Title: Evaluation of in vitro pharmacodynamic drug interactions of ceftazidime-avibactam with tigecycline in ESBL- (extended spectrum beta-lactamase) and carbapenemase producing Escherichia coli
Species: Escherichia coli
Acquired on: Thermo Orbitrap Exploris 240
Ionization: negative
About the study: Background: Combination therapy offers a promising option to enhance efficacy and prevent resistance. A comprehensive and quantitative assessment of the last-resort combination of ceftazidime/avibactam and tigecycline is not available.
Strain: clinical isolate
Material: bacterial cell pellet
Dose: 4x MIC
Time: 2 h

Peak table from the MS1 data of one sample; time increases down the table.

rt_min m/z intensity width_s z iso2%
13.98 469.120 1.6e6 4 1 4
13.98 427.124 4.9e5 8 1 -
13.98 89.025 4.0e5 44 1 -
13.98 65.015 2.4e5 11 - -
13.98 801.325 2.1e5 6 1 11
13.98 205.036 2.1e5 7 1 -
13.98 817.299 1.0e5 5 1 -
13.98 134.018 7.0e4 9 - -
14.02 155.002 7.3e5 24 - -
14.02 505.989 2.1e5 10 1 -
14.02 179.038 1.8e5 13 - -
14.02 433.132 1.7e5 11 1 -
14.02 449.106 1.4e5 11 1 -
14.02 341.147 1.1e5 6 1 -
14.02 344.147 7.0e4 6 - -
14.03 83.025 5.7e5 15 - -
14.04 133.992 9.4e4 18 - -
14.05 194.906 2.5e6 8 - -
14.06 141.017 1.8e6 8 - -
14.06 106.041 2.6e5 6 - -
14.07 272.883 4.5e5 13 - -
14.07 273.883 8.9e4 12 1 -
14.08 96.960 7.4e4 33 - -
14.10 61.018 1.8e6 4 - -
14.11 288.909 9.6e4 13 - -
14.13 286.912 2.2e5 13 - -
14.15 141.017 1.8e6 6 - -
14.15 156.991 3.6e5 31 - -
14.18 172.958 4.4e5 4 - -
14.19 620.054 9.8e4 6 1 -
14.20 106.041 4.2e5 4 - -
14.20 65.015 2.4e5 11 - -
14.23 61.018 1.9e6 2 - -
14.28 65.015 2.5e5 6 - -
14.28 255.108 7.0e4 16 - -
14.29 173.105 1.6e6 10 1 -
14.29 178.121 3.5e5 10 - -
14.29 277.102 1.1e5 14 - -
14.29 359.257 1.0e5 8 - -
14.29 539.388 7.7e4 7 - -
14.30 141.017 1.7e6 6 - -
14.30 73.030 4.7e5 77 - -
14.30 136.100 4.0e5 10 - -
14.30 89.025 4.0e5 43 - -
14.30 742.068 3.6e5 6 1 7
14.30 381.239 1.7e5 9 - -
14.30 395.234 8.1e4 8 - -
14.31 172.958 6.7e5 9 - -
14.31 131.083 1.0e5 10 - -
14.31 375.219 8.4e4 9 - -
14.31 264.102 8.4e4 13 - -
14.32 61.018 2.0e6 4 - -
14.32 162.098 1.2e5 11 - -
14.33 83.025 5.8e5 17 - -
14.33 261.128 3.3e5 16 - -
14.33 106.041 3.3e5 4 - -
14.33 179.038 1.8e5 55 - -
14.33 180.122 1.0e5 10 - -
14.34 65.015 2.9e5 16 - -
14.35 237.083 1.2e5 17 - -
14.40 61.018 2.0e6 6 - -
14.43 141.017 1.8e6 4 - -
14.43 194.906 1.2e6 8 - -
14.46 61.018 1.9e6 4 - -
14.47 194.906 1.3e6 3 - -
14.49 61.018 1.9e6 6 - -
14.50 155.002 7.4e5 8 - -
14.54 60.017 2.4e6 3 - -
14.56 83.025 6.4e5 9 - -
14.56 106.041 3.7e5 2 - -
14.56 78.959 1.7e5 5 - -
14.57 611.145 1.1e5 6 1 -
14.58 134.895 3.8e5 19 - -
14.58 305.069 1.1e5 6 2 -
14.59 194.906 2.0e6 7 - -
14.59 166.975 2.9e5 6 - -
14.59 78.959 2.1e5 4 - -
14.64 61.018 1.8e6 3 - -
14.66 65.015 2.1e5 4 - -
14.69 236.096 8.9e4 13 - -
14.70 156.991 3.3e5 4 - -
14.70 325.084 1.2e5 9 1 -
14.70 150.115 9.9e4 10 - -
14.70 145.098 7.3e4 9 - -
14.72 141.017 1.6e6 3 - -
14.72 233.122 3.1e5 12 - -
14.72 209.077 1.0e5 11 - -
14.73 278.001 2.3e5 243 - -
14.73 249.096 8.7e4 9 - -
14.74 184.986 1.4e5 111 - -
14.75 60.017 2.4e6 3 1 -
14.75 61.018 1.9e6 3 - -
14.75 172.958 6.4e5 15 - -
14.75 65.015 2.6e5 7 - -
14.77 346.027 7.9e4 76 - -
14.78 146.966 7.9e5 38 - -
14.79 61.018 1.9e6 2 - -
14.81 141.017 1.7e6 14 - -
14.82 134.895 2.9e5 9 - -
14.83 579.027 2.2e5 6 1 5
14.83 402.995 7.5e4 5 - -
14.84 194.906 1.2e6 6 - -
14.87 180.924 7.0e4 65 - -
14.89 172.958 6.3e5 9 - -
14.91 83.025 5.3e5 12 - -
14.91 65.015 2.7e5 12 1 -
14.96 61.018 1.9e6 4 - -
14.98 61.018 1.8e6 2 - -
15.05 141.017 1.7e6 5 - -
15.05 194.906 1.3e6 6 - -
15.05 156.991 3.4e5 25 - -
15.07 60.017 2.5e6 2 - -
15.07 83.025 5.0e5 7 - -
15.09 141.017 1.7e6 9 - -
15.09 194.906 1.5e6 3 - -
15.09 172.958 6.1e5 10 - -
15.10 61.018 1.9e6 5 - -
15.16 65.015 2.5e5 11 - -
15.17 179.038 2.0e5 14 - -
15.17 595.664 1.3e5 8 2 -
15.18 194.906 1.6e6 5 - -
15.20 155.002 7.6e5 36 - -
15.20 83.025 5.0e5 3 - -
15.22 60.017 2.5e6 2 1 -
15.22 141.017 1.6e6 3 - -
15.22 194.906 1.6e6 7 - -
15.24 61.018 1.9e6 4 - -
15.27 83.025 5.9e5 5 - -
15.27 106.041 4.1e5 4 - -
15.27 65.015 2.8e5 10 - -
15.28 61.018 1.9e6 6 - -
15.28 155.002 7.4e5 9 - -
15.28 172.958 6.1e5 23 - -
15.29 89.025 3.6e5 2 - -
15.32 141.017 1.7e6 6 - -
15.32 146.966 5.3e5 48 - -
15.33 156.991 3.4e5 18 - -
15.34 83.025 5.2e5 5 - -
15.38 194.906 1.7e6 4 - -
15.40 60.017 2.3e6 3 1 -
15.40 159.894 8.2e4 4 - -
15.41 65.015 2.2e5 8 - -
15.45 438.585 1.0e6 9 2 -
15.45 134.895 3.2e5 16 - -
15.45 179.038 1.9e5 20 - -
15.45 164.896 8.6e4 15 - -
15.46 194.906 2.0e6 21 - -
15.46 165.020 2.7e5 18 - -
15.46 234.872 1.8e5 13 - -
15.46 160.893 1.4e5 15 - -
15.46 236.871 1.1e5 15 - -
15.46 156.895 1.0e5 15 - -
15.47 61.018 1.9e6 8 - -
15.47 162.894 2.0e5 13 - -
15.47 159.894 1.2e5 11 - -
15.47 239.872 1.1e5 14 - -
15.47 242.873 1.1e5 13 - -
15.47 161.894 8.2e4 14 - -
15.48 240.871 2.8e5 15 - -
15.48 237.871 2.0e5 12 - -
15.48 238.870 2.0e5 13 - -
15.49 60.017 2.3e6 4 - -
15.49 158.893 7.7e4 13 - -
15.51 83.025 6.6e5 11 - -
15.51 106.041 3.6e5 4 1 -
15.51 91.030 1.1e5 202 - -
15.54 60.017 2.3e6 3 1 -
15.54 172.958 5.7e5 4 - -
15.56 141.017 1.6e6 4 - -
15.56 73.030 4.6e5 44 - -
15.67 89.024 4.1e5 3 - -
15.68 83.025 7.2e5 8 - -
15.68 106.041 6.2e5 2 - -
15.68 65.015 3.2e5 14 - -
15.69 61.018 1.9e6 8 - -
15.69 134.895 2.4e5 6 - -
15.73 156.991 3.6e5 30 - -
15.74 60.017 2.3e6 3 1 -
15.74 141.017 1.7e6 9 - -
15.74 382.551 9.6e4 28 - -
15.75 83.025 5.6e5 5 - -
15.75 432.559 1.2e5 19 2 -
15.78 61.018 1.8e6 3 - -
15.79 134.895 2.2e5 6 - -
15.85 60.017 2.5e6 4 - -
15.85 179.038 1.8e5 14 - -
15.86 61.018 1.9e6 7 - -
15.87 141.017 1.7e6 11 - -
15.87 89.025 4.1e5 3 - -
15.89 83.025 4.9e5 4 - -
15.92 116.973 8.4e4 209 - -
15.95 61.018 1.9e6 3 - -
15.96 194.906 1.7e6 10 - -
15.99 180.840 1.0e5 12 - -
16.00 61.018 1.8e6 2 - -
16.00 87.009 7.2e4 378 - -
16.01 156.991 3.3e5 28 - -
16.01 176.844 1.4e5 17 - -
16.02 60.017 2.5e6 3 1 -
16.02 61.018 1.9e6 5 - -
16.02 165.020 3.6e5 15 - -
16.02 178.843 1.3e5 16 - -
16.02 178.841 8.2e4 16 - -
16.04 60.017 2.4e6 4 1 -
16.09 60.017 2.3e6 3 - -
16.10 89.025 4.6e5 18 - -
16.10 121.030 1.3e5 199 - -
16.11 194.906 1.8e6 5 - -
16.11 165.020 4.0e5 56 - -
16.12 60.017 2.5e6 6 - -
16.15 83.025 5.3e5 6 - -
16.17 116.929 5.5e5 39 - -
16.19 60.017 2.4e6 3 - -
16.19 61.018 1.9e6 6 - -
16.20 194.906 2.4e6 5 - -
16.21 65.015 2.2e5 13 - -
16.23 133.014 1.6e6 43 - -
16.24 60.017 2.4e6 11 - -
16.24 89.025 4.6e5 31 - -
16.26 61.018 1.9e6 3 - -
16.26 83.025 6.3e5 11 - -
16.31 210.932 4.3e5 186 - -
16.31 288.909 2.3e5 141 - -
16.31 119.017 2.2e5 14 - -
16.32 61.018 1.9e6 8 - -
16.32 134.895 3.1e5 61 - -
16.33 268.902 7.4e4 163 - -
16.35 60.017 2.3e6 3 - -
16.35 116.929 6.7e5 11 - -
16.36 535.085 7.5e4 25 - -
16.37 155.002 9.3e5 63 - -
16.37 250.982 4.5e5 222 - -
16.39 60.017 2.4e6 4 - -
16.39 208.935 1.0e6 68 - -
16.39 252.979 1.8e5 183 - -
16.40 116.929 7.5e5 4 - -
16.41 61.018 1.8e6 3 - -
16.42 328.959 1.1e5 147 - -
16.42 115.004 8.4e4 90 - -
16.43 61.018 1.9e6 6 - -
16.44 191.020 2.0e5 64 - -
16.44 209.934 1.2e5 134 - -
16.45 133.014 1.6e6 31 - -
16.45 220.971 1.3e5 148 - -
16.45 205.036 1.2e5 44 - -
16.46 116.929 7.9e5 4 - -
16.47 65.015 3.7e5 17 - -
16.49 61.018 1.7e6 3 - -
16.50 287.912 8.4e4 149 - -
16.51 61.018 1.9e6 3 - -
16.52 208.935 1.0e6 55 - -
16.53 141.017 1.3e6 18 - -
16.54 350.861 1.3e5 98 - -
16.56 60.017 2.4e6 3 1 -
16.56 83.025 7.1e5 4 - -
16.56 106.041 5.2e5 3 1 -
16.56 65.015 3.5e5 6 - -
16.56 364.890 8.8e4 120 - -
16.57 61.018 1.8e6 3 - -
16.58 60.017 2.4e6 3 - -
16.59 273.883 1.7e5 89 - -
16.60 286.912 5.2e5 146 - -
16.60 256.961 8.1e4 139 - -
16.61 116.929 8.4e5 8 - -
16.63 272.883 7.9e5 117 - -
16.65 116.929 8.1e5 3 - -
16.65 83.025 6.6e5 5 - -
16.66 60.017 2.4e6 8 1 -
16.66 65.015 3.7e5 8 - -
16.70 60.017 2.4e6 3 - -
16.75 61.018 1.8e6 4 - -
16.76 73.030 4.6e5 35 - -
16.77 65.015 3.8e5 4 - -
16.78 91.030 1.5e5 96 - -
16.79 60.017 2.5e6 4 - -
16.79 156.991 2.9e5 26 - -
16.81 60.017 2.5e6 3 1 -
16.81 89.025 4.6e5 10 - -
16.82 179.038 1.9e5 40 - -
16.83 61.018 1.9e6 8 - -
16.85 119.017 2.3e5 33 - -
16.88 83.025 7.2e5 14 - -
16.88 106.041 4.9e5 5 - -
16.88 65.015 3.7e5 3 - -
16.88 68.014 2.0e5 64 - -
16.88 391.909 9.9e4 119 - -
16.89 173.958 1.1e5 66 - -
16.90 141.017 1.3e6 19 - -
16.91 60.017 2.4e6 3 1 -
16.91 232.925 3.9e5 146 - -
16.92 313.931 4.5e5 182 - -
16.94 61.018 1.8e6 3 - -
16.95 116.929 9.1e5 11 - -
16.95 314.931 1.7e5 166 1 -
16.96 61.018 1.8e6 2 - -
16.96 83.025 6.8e5 8 - -
17.00 61.018 1.9e6 4 - -
17.01 133.014 1.1e6 52 - -
17.01 116.929 8.4e5 7 - -
17.03 134.895 2.4e5 11 - -
17.05 106.041 6.7e5 6 - -
17.05 68.014 2.2e5 12 - -
17.05 107.036 7.4e4 6 - -
17.06 60.017 2.3e6 3 - -
17.06 83.025 7.9e5 6 - -
17.06 75.009 9.3e4 372 - -
17.06 145.052 7.2e4 3 - -
17.07 156.991 3.0e5 60 - -
17.10 65.015 4.3e5 14 - -
17.11 116.929 7.7e5 36 - -
17.16 61.018 1.8e6 4 - -
17.17 155.002 9.7e5 75 - -
17.17 73.030 4.2e5 6 - -
17.17 174.955 8.6e4 102 - -
17.21 165.020 2.7e5 41 - -
17.22 83.025 6.9e5 7 - -
17.22 65.015 3.8e5 7 - -
17.23 227.005 7.4e4 147 - -
17.24 61.018 1.8e6 4 - -
17.27 73.030 4.4e5 5 - -
17.29 60.017 2.4e6 3 - -
17.30 194.906 2.4e6 3 - -
17.31 60.017 2.4e6 4 - -
17.31 61.018 1.9e6 6 - -
17.32 83.025 7.8e5 7 - -
17.32 65.015 4.1e5 7 - -
17.32 68.014 2.0e5 13 - -
17.33 61.018 1.8e6 4 - -
17.33 141.017 1.3e6 23 - -
17.36 194.906 2.5e6 26 - -
17.41 89.025 4.5e5 32 - -
17.43 65.015 3.8e5 6 - -
17.44 355.979 1.2e5 241 - -
17.46 61.018 1.9e6 12 - -
17.46 73.030 4.4e5 2 - -
17.47 60.017 2.5e6 9 - -
17.49 65.015 4.3e5 4 - -
17.50 83.025 7.9e5 5 - -
17.50 107.036 7.9e4 7 - -
17.50 145.052 6.9e4 7 - -
17.52 89.025 4.5e5 46 - -
17.53 202.027 1.1e5 48 - -
17.53 232.979 7.8e4 112 - -
17.54 106.041 6.2e5 3 - -
17.54 73.030 4.6e5 8 - -
17.55 60.017 2.2e6 3 1 -
17.57 83.025 8.2e5 8 - -
17.57 106.041 4.8e5 6 - -
17.58 60.017 2.4e6 4 1 -
17.58 61.018 1.8e6 5 - -
17.60 154.948 2.5e5 150 - -
17.62 61.018 1.9e6 4 - -
17.62 141.017 1.2e6 4 - -
17.63 310.902 7.6e4 113 - -
17.65 61.018 1.8e6 4 - -
17.65 65.015 3.7e5 7 - -
17.67 172.958 1.2e6 146 - -
17.67 201.026 1.0e6 47 - -
17.67 166.984 2.5e5 158 - -
17.67 203.023 1.4e5 45 - -
17.68 173.958 1.1e5 62 - -
17.69 61.018 1.7e6 2 - -
17.71 208.935 9.3e5 68 - -
17.71 187.010 9.4e4 45 1 17
17.73 141.017 1.3e6 9 - -
17.75 83.025 7.7e5 3 - -
17.75 165.020 2.4e5 19 - -
17.76 65.015 3.6e5 8 - -
17.78 121.030 1.2e5 23 - -
17.82 83.025 6.0e5 4 - -
17.83 60.017 2.2e6 3 - -
17.85 106.041 5.2e5 3 - -
17.86 194.906 2.2e6 11 - -
17.86 155.002 9.8e5 25 - -
17.86 65.015 4.2e5 6 - -
17.90 156.991 2.6e5 41 - -
17.91 60.017 2.4e6 2 1 -
17.91 61.018 1.9e6 4 - -
17.92 83.025 8.2e5 6 - -
17.95 61.018 1.9e6 4 - -
17.95 106.041 9.2e5 6 - -
17.95 91.030 1.7e5 19 - -
17.96 194.906 2.2e6 3 - -
17.96 141.017 1.1e6 18 - -
17.96 235.954 2.6e5 245 - -
17.99 65.015 8.0e5 11 - -
17.99 73.030 4.6e5 25 - -
18.00 145.052 1.5e5 3 - -
18.00 107.036 1.5e5 6 - -
18.00 132.057 1.2e5 8 - -
18.00 131.037 7.9e4 6 - -
18.00 122.036 7.6e4 7 - -
18.00 134.036 7.5e4 8 - -
18.04 194.906 2.1e6 4 - -
18.04 145.052 8.2e4 3 - -
18.07 172.958 7.0e5 10 - -
18.10 194.906 2.2e6 4 - -
18.10 116.929 6.4e5 26 - -
18.14 106.041 1.4e6 3 - -
18.14 83.025 1.2e6 7 - -
